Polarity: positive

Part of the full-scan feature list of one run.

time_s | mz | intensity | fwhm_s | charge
944 | 647.617 | 2.0e1 | 3 | -
944 | 514.539 | 1.8e1 | 5 | -
944 | 183.969 | 1.6e1 | 9 | -
944 | 712.665 | 1.1e1 | 2 | -
945 | 596.615 | 4.4e1 | 4 | -
945 | 526.537 | 4.3e1 | 8 | -
945 | 186.986 | 3.5e1 | 2 | -
945 | 577.558 | 3.3e1 | 8 | -
945 | 678.683 | 2.8e1 | 9 | -
945 | 561.525 | 2.8e1 | 4 | -
945 | 224.998 | 1.2e1 | 7 | -
945 | 469.355 | 1.1e1 | 5 | -
945 | 650.656 | 3.4e1 | 5 | -
945 | 674.654 | 2.9e1 | 5 | -
945 | 676.674 | 2.8e1 | 10 | -
945 | 551.548 | 2.7e1 | 8 | -
945 | 783.575 | 2.7e1 | 5 | -
945 | 115.970 | 2.2e1 | 9 | -
945 | 528.557 | 1.8e1 | 5 | -
945 | 485.267 | 1.2e1 | 5 | -
945 | 716.208 | 1.2e1 | 7 | -
946 | 546.504 | 3.7e1 | 7 | -
946 | 498.514 | 3.1e1 | 11 | -
946 | 642.597 | 2.8e1 | 3 | -
946 | 241.894 | 2.3e1 | 6 | -
946 | 401.301 | 2.3e1 | 4 | -
946 | 583.615 | 2.1e1 | 5 | -
946 | 445.319 | 1.5e1 | 5 | -
946 | 630.611 | 3.6e1 | 6 | -
946 | 103.960 | 2.2e1 | 20 | -
946 | 521.495 | 2.1e1 | 4 | -
946 | 587.536 | 1.6e1 | 5 | -
947 | 622.642 | 4.2e1 | 8 | -
947 | 756.559 | 3.6e1 | 5 | -
947 | 664.679 | 2.9e1 | 6 | -
947 | 605.589 | 2.9e1 | 7 | -
947 | 542.576 | 2.4e1 | 6 | -
947 | 570.605 | 2.2e1 | 6 | -
947 | 559.501 | 1.8e1 | 7 | -
947 | 117.964 | 1.5e1 | 8 | -
947 | 164.000 | 1.4e1 | 4 | -
947 | 716.703 | 1.3e1 | 4 | -
947 | 178.995 | 1.0e1 | 6 | -
947 | 186.978 | 4.3e1 | 3 | -
947 | 646.630 | 4.1e1 | 11 | -
947 | 508.496 | 3.3e1 | 3 | -
947 | 670.639 | 2.8e1 | 5 | -
947 | 142.993 | 2.6e1 | 23 | -
947 | 653.695 | 1.4e1 | 4 | -
947 | 679.698 | 1.4e1 | 4 | -
947 | 746.564 | 1.3e1 | 3 | -
947 | 244.893 | 1.2e1 | 8 | -
947 | 355.285 | 1.1e1 | 4 | -
948 | 616.589 | 3.8e1 | 5 | -
948 | 146.985 | 3.7e1 | 10 | -
948 | 607.607 | 3.2e1 | 7 | -
948 | 628.579 | 3.1e1 | 6 | 1
948 | 644.629 | 3.0e1 | 3 | -
948 | 660.644 | 3.0e1 | 5 | -
948 | 609.620 | 2.8e1 | 6 | -
948 | 939.605 | 2.2e1 | 8 | -
948 | 927.259 | 1.9e1 | 5 | -
948 | 637.398 | 1.8e1 | 5 | -
948 | 636.643 | 4.6e1 | 15 | -
948 | 393.225 | 4.4e1 | 5 | -
948 | 496.492 | 3.5e1 | 3 | -
948 | 354.199 | 2.8e1 | 4 | -
948 | 532.493 | 2.7e1 | 5 | -
948 | 158.967 | 2.7e1 | 9 | -
948 | 525.533 | 2.3e1 | 6 | -
948 | 555.588 | 1.9e1 | 5 | -
948 | 715.202 | 1.9e1 | 6 | -
948 | 651.666 | 1.9e1 | 5 | -
949 | 676.693 | 2.9e1 | 4 | -
949 | 497.486 | 2.4e1 | 4 | -
949 | 656.631 | 2.3e1 | 10 | -
949 | 702.550 | 1.5e1 | 8 | -
949 | 100.961 | 1.3e1 | 7 | -
949 | 137.970 | 9.6e0 | 6 | -
949 | 591.555 | 4.4e1 | 6 | -
949 | 535.504 | 2.5e1 | 9 | -
949 | 612.543 | 2.2e1 | 5 | -
949 | 102.131 | 1.6e1 | 14 | -
949 | 110.524 | 1.5e1 | 4 | -
949 | 399.322 | 1.3e1 | 4 | -
950 | 526.535 | 4.8e1 | 8 | -
950 | 605.581 | 3.5e1 | 12 | -
950 | 586.536 | 3.0e1 | 8 | -
950 | 635.637 | 2.7e1 | 10 | -
950 | 595.609 | 3.6e1 | 15 | -
950 | 631.594 | 2.0e1 | 5 | -
950 | 547.511 | 1.9e1 | 7 | -
950 | 500.520 | 1.6e1 | 5 | -
950 | 626.687 | 1.5e1 | 4 | -
950 | 934.653 | 1.3e1 | 5 | -
950 | 704.719 | 1.3e1 | 5 | -
951 | 596.605 | 4.3e1 | 6 | -
951 | 146.988 | 3.1e1 | 7 | -
951 | 182.196 | 2.5e1 | 11 | -
951 | 575.539 | 2.4e1 | 14 | -
951 | 541.562 | 1.6e1 | 4 | -
951 | 154.980 | 1.0e1 | 4 | -
951 | 632.622 | 4.0e1 | 6 | -
951 | 619.605 | 2.3e1 | 4 | -
951 | 112.087 | 2.0e1 | 4 | -
951 | 163.996 | 1.4e1 | 4 | -
952 | 582.608 | 4.8e1 | 11 | -
952 | 555.579 | 3.0e1 | 3 | -
952 | 553.560 | 3.0e1 | 7 | -
952 | 642.603 | 2.9e1 | 2 | -
952 | 678.672 | 2.6e1 | 6 | 1
952 | 549.513 | 2.4e1 | 7 | -
952 | 544.502 | 1.8e1 | 4 | -
952 | 548.520 | 4.9e1 | 12 | -
952 | 622.632 | 4.9e1 | 17 | -
952 | 574.543 | 3.8e1 | 5 | -
952 | 165.994 | 1.9e1 | 7 | -
952 | 429.330 | 1.5e1 | 9 | -
952 | 140.963 | 1.3e1 | 7 | -
953 | 141.000 | 4.1e1 | 19 | -
953 | 607.597 | 3.3e1 | 3 | -
953 | 686.671 | 2.5e1 | 7 | -
953 | 542.568 | 2.1e1 | 9 | -
953 | 547.503 | 1.9e1 | 5 | -
953 | 443.337 | 1.6e1 | 5 | -
953 | 582.595 | 4.3e1 | 10 | -
953 | 583.608 | 2.7e1 | 8 | -
953 | 484.494 | 2.3e1 | 11 | -
953 | 670.636 | 1.9e1 | 6 | -
953 | 629.581 | 1.6e1 | 4 | -
954 | 602.570 | 4.5e1 | 6 | -
954 | 646.643 | 4.1e1 | 4 | -
954 | 644.622 | 3.9e1 | 9 | -
954 | 565.554 | 3.8e1 | 4 | -
954 | 508.492 | 3.2e1 | 9 | -
954 | 563.539 | 3.0e1 | 28 | -
954 | 672.637 | 2.7e1 | 8 | -
954 | 651.662 | 2.4e1 | 10 | -
954 | 103.959 | 2.3e1 | 18 | -
954 | 540.553 | 4.6e1 | 7 | -
954 | 628.587 | 3.3e1 | 9 | -
954 | 638.658 | 2.9e1 | 4 | -
954 | 783.579 | 2.5e1 | 11 | -
954 | 401.293 | 2.1e1 | 8 | -
955 | 522.502 | 4.1e1 | 9 | -
955 | 660.652 | 3.7e1 | 10 | -
955 | 586.533 | 3.3e1 | 9 | -
955 | 577.559 | 2.9e1 | 4 | -
955 | 556.585 | 1.7e1 | 5 | -
955 | 105.957 | 1.1e1 | 10 | -
955 | 756.560 | 4.4e1 | 2 | -
955 | 243.889 | 3.8e1 | 7 | -
955 | 614.569 | 3.1e1 | 24 | -
955 | 631.608 | 2.8e1 | 3 | -
955 | 537.527 | 2.4e1 | 6 | -
955 | 523.512 | 2.2e1 | 4 | -
955 | 313.238 | 1.9e1 | 6 | -
955 | 598.539 | 1.9e1 | 5 | -
955 | 115.970 | 1.6e1 | 5 | -
955 | 643.602 | 1.5e1 | 5 | -
955 | 453.795 | 1.4e1 | 6 | -
956 | 688.687 | 2.8e1 | 9 | -
956 | 623.638 | 2.8e1 | 14 | -
956 | 498.510 | 2.2e1 | 3 | -
956 | 645.618 | 1.9e1 | 8 | -
956 | 533.481 | 1.8e1 | 3 | -
956 | 928.265 | 1.4e1 | 9 | -
956 | 217.112 | 1.3e1 | 6 | -
956 | 110.521 | 1.1e1 | 7 | -
956 | 632.615 | 4.7e1 | 7 | -
956 | 650.672 | 4.1e1 | 5 | -
956 | 649.655 | 2.8e1 | 9 | -
956 | 813.522 | 2.5e1 | 6 | -
956 | 684.649 | 1.6e1 | 5 | -
956 | 452.405 | 1.1e1 | 5 | -
957 | 223.992 | 3.7e1 | 8 | -
957 | 581.598 | 3.7e1 | 6 | -
957 | 113.969 | 3.0e1 | 15 | -
957 | 757.561 | 2.9e1 | 11 | -
957 | 549.526 | 2.6e1 | 7 | -
957 | 487.359 | 2.0e1 | 4 | -
957 | 751.515 | 1.8e1 | 7 | -
957 | 513.530 | 1.6e1 | 5 | -
957 | 575.428 | 1.5e1 | 4 | -
957 | 393.225 | 1.3e1 | 4 | -
957 | 357.269 | 2.6e1 | 9 | -
957 | 539.537 | 2.4e1 | 7 | -
957 | 523.359 | 2.4e1 | 4 | -
957 | 284.914 | 1.9e1 | 6 | -
957 | 527.549 | 1.8e1 | 7 | -
957 | 571.494 | 1.7e1 | 4 | -
958 | 186.980 | 4.6e1 | 8 | -
958 | 593.584 | 3.1e1 | 4 | -
958 | 525.522 | 2.8e1 | 4 | -
958 | 666.687 | 2.7e1 | 7 | -
958 | 138.982 | 1.8e1 | 6 | -
958 | 407.339 | 1.7e1 | 5 | -
958 | 691.690 | 1.4e1 | 5 | -
958 | 548.523 | 4.3e1 | 11 | -
958 | 569.588 | 3.3e1 | 8 | -
